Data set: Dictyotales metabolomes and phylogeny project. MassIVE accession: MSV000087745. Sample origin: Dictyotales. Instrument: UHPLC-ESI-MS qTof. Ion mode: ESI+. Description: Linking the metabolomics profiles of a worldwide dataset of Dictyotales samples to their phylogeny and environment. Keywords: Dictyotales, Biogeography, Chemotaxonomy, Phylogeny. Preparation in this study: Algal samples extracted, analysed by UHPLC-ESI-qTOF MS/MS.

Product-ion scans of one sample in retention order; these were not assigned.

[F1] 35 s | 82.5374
DOMINANT (>50%)	58.9974 77.0093
MAJOR (20-50%)	56.9660 60.9953 71.9510 79.0060
MINOR (5-20%)	59.9964 72.0286 79.0204 80.0357 81.0337

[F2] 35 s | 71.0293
DOMINANT (>50%)	58.9979
MAJOR (20-50%)	68.5256 71.0293
MINOR (5-20%)	49.9880 57.9332 59.9996 62.2860 69.0098
TRACE (<5%)	55.9337 57.1134 58.1753 59.0992

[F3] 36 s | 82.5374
DOMINANT (>50%)	77.0091
MAJOR (20-50%)	58.9979 80.0345
MINOR (5-20%)	44.9243 59.9998 69.9931 70.0062 71.0218 71.0296 71.8970 71.9118 72.0276 74.9754 78.0090 79.0037
TRACE (<5%)	71.0547 79.0126

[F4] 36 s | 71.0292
DOMINANT (>50%)	58.9981 68.5269
MAJOR (20-50%)	71.0297
MINOR (5-20%)	49.9879 59.5207 67.9970 68.7618 68.9104
TRACE (<5%)	55.0369 55.8346 66.1340 67.3871

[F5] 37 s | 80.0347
DOMINANT (>50%)	77.0084
MAJOR (20-50%)	56.9652 61.0106 71.0289 80.0339
MINOR (5-20%)	58.9985

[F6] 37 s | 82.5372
DOMINANT (>50%)	58.9973 77.0080 79.0072 80.0341
MAJOR (20-50%)	59.9977 71.0293 78.0091 79.0020
MINOR (5-20%)	45.9655 49.9868 51.9864 60.9967 61.0050 69.9970 77.9951 79.0191 80.0411

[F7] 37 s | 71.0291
DOMINANT (>50%)	58.9977 68.5262
MAJOR (20-50%)	59.5213 71.0299
MINOR (5-20%)	49.9876 51.8440 68.0001 69.0274
TRACE (<5%)	45.0305 50.6295 59.3659 60.0253

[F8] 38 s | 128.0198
DOMINANT (>50%)	123.0134
MAJOR (20-50%)	118.0345
MINOR (5-20%)	105.0033 124.0144 125.0108
TRACE (<5%)	119.0358 128.0187

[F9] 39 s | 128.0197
DOMINANT (>50%)	123.0131
MAJOR (20-50%)	118.0344
MINOR (5-20%)	105.0030 124.0141 125.0103

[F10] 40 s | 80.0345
DOMINANT (>50%)	45.0065 77.0071

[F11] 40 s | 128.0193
DOMINANT (>50%)	123.0136
MAJOR (20-50%)	118.0346
MINOR (5-20%)	105.0038 124.0151 125.0103
TRACE (<5%)	119.0362 122.8674 128.0213

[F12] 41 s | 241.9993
DOMINANT (>50%)	162.9934 218.9832
MAJOR (20-50%)	153.0090 219.9852
MINOR (5-20%)	106.9495 134.9987 163.9945 164.9918 181.0026 190.9884 200.9735 220.9816
TRACE (<5%)	98.9783 108.9626 126.9720 154.0107 154.0176 155.0066

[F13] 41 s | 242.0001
DOMINANT (>50%)	162.9937 218.9840
MAJOR (20-50%)	153.0093 219.9846 220.9813
MINOR (5-20%)	163.9932 164.9921 181.0046 190.9883
TRACE (<5%)	106.9510 126.9733 134.9981 144.9840 154.0098 155.0058 191.9879 192.9864 200.9750

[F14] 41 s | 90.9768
DOMINANT (>50%)	59.9987 77.0101
MAJOR (20-50%)	80.0339 82.0010 82.0133
MINOR (5-20%)	58.9888 58.9982 67.9991 68.9922 71.0303 78.0095

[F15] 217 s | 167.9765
DOMINANT (>50%)	84.9596 116.9675
MAJOR (20-50%)	80.9450 97.0059 97.0285 98.9550 106.9249 115.0516 131.9498 131.9573 132.9592 134.9433 136.0505 138.9908 139.9807 141.0547 167.9757
MINOR (5-20%)	120.9789

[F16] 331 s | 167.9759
DOMINANT (>50%)	116.9658 138.9905
MAJOR (20-50%)	84.9602 115.0532
MINOR (5-20%)	74.9302 80.9450 98.0366 102.9695 115.9694 120.0833 120.9829 125.9811 128.9937 131.9745 144.9637 162.0082 165.0098 167.9781

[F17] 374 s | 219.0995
DOMINANT (>50%)	87.0426 101.9663 102.9402 125.9617 132.9832 141.9934 171.9452 176.9385 177.9822 187.0248 194.9484 205.9414 212.9524 219.0968
MAJOR (20-50%)	128.9814 146.9566 198.2067 199.9340

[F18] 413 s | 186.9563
DOMINANT (>50%)	108.9580
MAJOR (20-50%)	84.9598 90.9482 91.0525 93.0747 98.1041 102.9722 116.9336 117.9720 123.9492 126.9691 136.9525 138.9905 138.9950 141.9599 151.0316 166.0344 181.9510

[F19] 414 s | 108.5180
DOMINANT (>50%)	87.0043
MAJOR (20-50%)	81.0486 90.9476 96.0097 97.0097 99.9487 106.0145
MINOR (5-20%)	53.0402 55.9311 72.9374 86.0065 88.0026 89.9469 92.9491 97.9892 99.0135 105.9384 106.9615

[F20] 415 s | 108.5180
DOMINANT (>50%)	87.0040
MAJOR (20-50%)	57.9358 72.9387 90.9482 96.0117 97.0106 105.0133 106.0194
MINOR (5-20%)	55.9344 56.9654 59.9828 72.9306 74.9749 96.9765 96.9991 99.0171 99.9503 101.9448

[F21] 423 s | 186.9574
DOMINANT (>50%)	108.9577 146.9610
MAJOR (20-50%)	56.9651 84.9590 91.0530 105.0466 112.1181 118.9786 128.9519 136.0457 136.9573 139.1183 144.0027 153.9538 164.0403 168.9855 183.9564
MINOR (5-20%)	119.9771

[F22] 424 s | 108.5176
DOMINANT (>50%)	87.0044 90.9476 96.0096
MAJOR (20-50%)	65.0406 72.9359 87.1094 97.0073 99.9532 106.9620
MINOR (5-20%)	60.0428 72.9297 74.9384 86.0076 90.9321 99.0165 99.9453 101.9499 104.0194

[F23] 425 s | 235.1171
DOMINANT (>50%)	91.0553 117.0738
MAJOR (20-50%)	90.9471 95.0148 105.0746 113.0293 119.0487 137.0998 145.9970 152.0234 161.1192 202.9536
MINOR (5-20%)	147.9631 153.9612 203.9360 204.9405 211.0366 219.9294

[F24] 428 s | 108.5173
DOMINANT (>50%)	87.0039
MAJOR (20-50%)	90.9467 96.0087 97.0089 106.0151
MINOR (5-20%)	51.0240 68.9948 86.0061 87.0495 91.9584 96.0496 97.9516 99.9483 100.9452 105.0045 105.0141 105.1197 106.9636

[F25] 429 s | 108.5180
DOMINANT (>50%)	87.0037 90.9473 96.0093
MAJOR (20-50%)	97.0109 99.9477 106.0171
MINOR (5-20%)	52.0271 60.0411 72.9394 81.9409 88.0039 88.0233 91.0520 92.9244 94.0222 97.0293 98.0120 106.9615

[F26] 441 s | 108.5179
DOMINANT (>50%)	87.0044 96.0094
MAJOR (20-50%)	72.9366 97.0103
MINOR (5-20%)	55.9338 56.9640 57.9360 73.9361 77.9972 88.9118 90.9471 95.0164 97.9530 99.9476 106.0149
TRACE (<5%)	60.0443 68.9520 95.0089

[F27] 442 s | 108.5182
DOMINANT (>50%)	87.0041
MAJOR (20-50%)	81.9423 90.9474 96.0104 97.0106
MINOR (5-20%)	53.0386 55.9028 72.9369 80.9933 86.9606 91.9482 95.0740 97.8839 99.9485 102.9584

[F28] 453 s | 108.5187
DOMINANT (>50%)	87.0041
MAJOR (20-50%)	72.9364 90.9484 96.0095
MINOR (5-20%)	57.9372 81.9368 86.8980 87.9420 97.0090 97.9885 98.0164 99.9468 100.9432 105.0132 106.0139
TRACE (<5%)	88.0162 92.0482 95.0147

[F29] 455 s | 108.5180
DOMINANT (>50%)	87.0047 90.9456 96.0090
MAJOR (20-50%)	56.9660 65.0375 72.9360 86.0071 88.9574 90.9515 97.0099 105.0457
MINOR (5-20%)	79.9416 87.0953 91.1175 92.9149 99.9471 105.0152

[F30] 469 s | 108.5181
DOMINANT (>50%)	87.0040
MAJOR (20-50%)	90.9473 96.0097 97.0095 99.9480
MINOR (5-20%)	55.9355 57.9337 72.9376 81.9384 86.0056 88.8707 95.0096 98.9667 99.9363 106.0209 106.9632
TRACE (<5%)	53.9407 94.0113
